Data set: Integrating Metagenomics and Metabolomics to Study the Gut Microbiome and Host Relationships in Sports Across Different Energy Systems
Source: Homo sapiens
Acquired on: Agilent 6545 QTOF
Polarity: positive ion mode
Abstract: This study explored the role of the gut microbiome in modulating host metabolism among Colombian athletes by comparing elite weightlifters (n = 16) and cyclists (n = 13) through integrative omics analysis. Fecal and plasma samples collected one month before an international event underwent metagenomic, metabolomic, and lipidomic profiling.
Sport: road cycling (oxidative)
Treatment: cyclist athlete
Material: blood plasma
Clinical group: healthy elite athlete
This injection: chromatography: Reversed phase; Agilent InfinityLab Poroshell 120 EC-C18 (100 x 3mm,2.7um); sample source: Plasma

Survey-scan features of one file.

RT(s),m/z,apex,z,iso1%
956,406.330,2.1e5,1,25
956,384.348,4.8e4,1,31
956,422.304,3.0e4,-,-
956,360.324,1.6e4,-,-
956,322.319,1.2e4,-,-
956,789.669,1.1e4,-,-
956,303.305,1.0e4,-,-
956,128.107,9.7e3,-,-
957,540.500,1.2e4,1,30
962,811.666,1.9e4,-,-
966,773.591,1.5e4,1,54
966,812.669,1.1e4,-,-
967,780.554,4.5e5,1,45
967,785.591,2.5e5,-,-
967,810.602,2.2e5,1,45
967,832.586,5.6e4,1,52
967,784.647,5.4e4,1,56
967,796.527,5.1e4,1,47
967,792.591,3.2e4,1,49
967,744.556,2.9e4,1,46
967,796.586,2.4e4,1,52
967,836.614,1.8e4,-,-
967,734.570,1.5e4,1,49
967,822.542,1.1e4,1,58
968,758.576,1.5e6,1,76
971,772.619,1.1e4,-,-
971,813.683,1.0e4,-,-
975,760.648,6.9e4,-,-
975,310.311,2.4e4,1,24
975,623.453,1.2e4,2,79
976,772.588,3.0e4,-,-
976,518.370,1.4e4,1,34
977,419.317,1.1e4,-,-
978,601.441,1.9e4,2,67
980,762.593,5.7e4,-,-
980,731.544,3.2e4,-,-
980,284.295,9.1e3,-,-
981,579.428,2.2e4,2,61
982,727.575,9.5e3,-,-
984,557.414,2.0e4,2,51
985,730.540,7.1e4,-,-
985,494.567,1.3e4,1,44
986,535.402,1.5e4,2,50
989,513.388,1.0e4,2,69
990,640.589,4.6e4,1,38
990,786.660,3.1e4,-,-
990,336.327,1.5e4,1,33
990,647.514,1.4e4,1,45
991,806.632,5.1e4,-,-
992,406.330,1.5e4,1,30
992,341.306,1.1e4,-,-
993,761.590,2.4e5,-,-
993,666.605,1.4e4,1,51
993,340.358,1.2e4,1,34
994,610.578,3.2e4,1,47
995,820.621,1.3e4,-,-
996,484.343,2.3e4,1,35
997,416.353,3.9e4,1,23
997,304.227,1.1e4,-,-
997,360.290,9.3e3,-,-
998,628.195,1.5e4,-,-
1000,425.305,9.3e3,1,26
1001,531.409,2.1e4,1,36
1001,366.374,2.0e4,1,29
1001,832.633,1.4e4,-,-
1002,371.102,1.5e4,1,40
1002,763.596,1.2e4,-,-
1003,730.594,2.7e4,-,-
1003,628.196,2.1e4,1,59
1005,772.619,9.9e3,-,-
1006,758.686,1.7e4,-,-
1006,746.603,9.8e3,-,-
1008,729.592,4.9e4,-,-
1008,746.571,1.5e4,-,-
1009,568.430,8.1e4,1,37
1009,700.559,1.3e4,-,-
1011,656.532,1.5e4,1,45
1013,764.541,1.9e4,1,54
1014,612.506,1.8e4,1,38
1015,685.437,1.2e4,1,48
1016,663.456,2.5e5,1,44
1016,680.482,3.2e4,1,46
1016,568.479,1.9e4,1,35
1017,758.651,1.1e5,-,-
1017,786.661,3.7e4,-,-
1018,366.374,2.0e4,1,23
1018,524.453,1.9e4,1,39
1018,708.513,1.3e4,1,50
1019,522.599,2.2e4,1,37
1019,480.427,1.8e4,1,27
1020,419.374,1.1e4,-,-
1021,375.348,9.5e3,-,-
1022,610.185,6.2e4,1,63
1022,673.529,2.1e4,1,46
1022,682.547,1.0e4,1,43
1023,520.437,6.4e4,1,37
1023,665.462,2.8e4,-,-
1024,566.413,7.8e4,1,45
1024,565.404,1.4e4,-,-
1024,638.522,1.3e4,1,43
1024,564.397,1.2e4,-,-
1025,595.496,1.7e4,1,34
1025,577.484,1.2e4,1,40
1026,668.621,6.5e4,1,49
1026,594.495,1.4e4,-,-
1027,584.264,5.7e5,-,-
1027,585.270,4.2e5,1,28
1027,299.140,3.4e5,1,18
1027,581.241,7.3e4,1,44
1027,283.108,6.9e4,1,22
1027,583.254,3.3e4,-,-
1027,286.132,2.9e4,1,26
1027,1042.688,2.7e4,1,61
1027,607.253,2.1e4,1,38
1027,603.222,2.0e4,1,33
1027,295.107,1.1e4,-,-
1027,241.097,9.6e3,-,-
1027,867.372,9.1e3,-,-
1028,550.469,1.5e4,1,36
1028,613.184,1.2e4,1,41
1029,506.442,1.2e4,1,31
1030,694.636,1.2e4,1,51
1031,756.556,1.0e5,1,46
1031,638.610,6.1e4,1,45
1031,784.646,4.5e4,1,56
1031,802.538,2.7e4,1,45
1031,828.553,2.3e4,1,51
1031,790.573,2.1e4,1,53
1031,788.559,1.9e4,1,54
1031,778.539,1.6e4,1,54
1031,575.467,1.2e4,1,41
1031,772.619,9.2e3,-,-
1032,768.591,1.2e5,1,48
1032,786.660,4.0e4,-,-
1033,689.561,3.3e4,1,46
1033,298.348,2.5e4,-,-
1033,519.403,9.6e3,-,-
1033,355.070,1.9e4,-,-
1034,880.478,2.7e4,1,57
1035,332.332,1.3e4,-,-
1039,776.233,1.4e4,-,-
1039,270.316,1.3e4,-,-
1039,777.234,1.2e4,1,72
1039,854.573,1.2e4,-,-
1040,149.024,4.0e5,1,10
1040,121.029,4.1e4,-,-
1040,413.267,3.6e4,1,25
1040,391.285,3.2e4,1,26
1040,167.034,2.0e4,-,-
1040,121.040,1.0e4,-,-
1040,279.160,9.2e3,-,-
1041,568.429,3.2e4,1,41
1041,121.051,2.4e4,-,-
1041,617.476,2.3e4,1,40
1041,664.625,9.3e3,1,53
1043,837.238,3.2e4,-,-
1043,906.493,1.1e4,-,-
1044,473.319,1.8e4,-,-
1044,101.060,1.2e4,-,-
1044,393.298,9.3e3,-,-
1045,547.520,1.6e4,1,44
1046,882.491,1.3e4,-,-
1046,768.671,9.6e3,-,-
1047,832.242,4.8e5,1,80
1047,304.301,2.0e4,-,-
1047,838.237,1.2e4,1,40
1047,628.376,9.3e3,1,51
1051,338.344,1.4e6,1,36
1051,675.678,1.6e5,1,49
1051,321.316,6.4e4,1,23
1051,776.233,1.3e4,-,-
1051,212.201,1.2e4,-,-
1051,142.123,1.2e4,-,-
1051,226.217,1.2e4,-,-
1051,777.234,1.1e4,1,75
1051,240.233,1.1e4,-,-
1051,254.248,1.1e4,-,-
1051,156.138,1.0e4,-,-
1051,128.107,9.8e3,-,-
1052,303.305,1.6e4,-,-
1052,198.185,1.3e4,-,-
1052,114.091,1.2e4,-,-
1052,268.264,1.1e4,-,-
1052,282.279,1.1e4,-,-
1052,184.170,9.8e3,-,-
1056,788.560,1.1e4,-,-
1057,766.576,1.0e5,1,46
1057,459.303,6.6e4,1,32
1057,403.240,1.3e4,1,21
1058,787.606,1.7e5,1,37
1058,904.478,1.3e4,-,-
1058,476.329,1.2e4,1,29
1061,786.602,3.9e5,-,-
1062,785.650,3.2e4,-,-
1063,743.580,1.7e4,-,-
1063,702.214,1.3e4,1,65
1063,822.540,1.2e4,-,-
1064,519.140,6.4e4,1,50
1064,415.037,2.3e4,1,41
1064,149.045,1.3e4,-,-
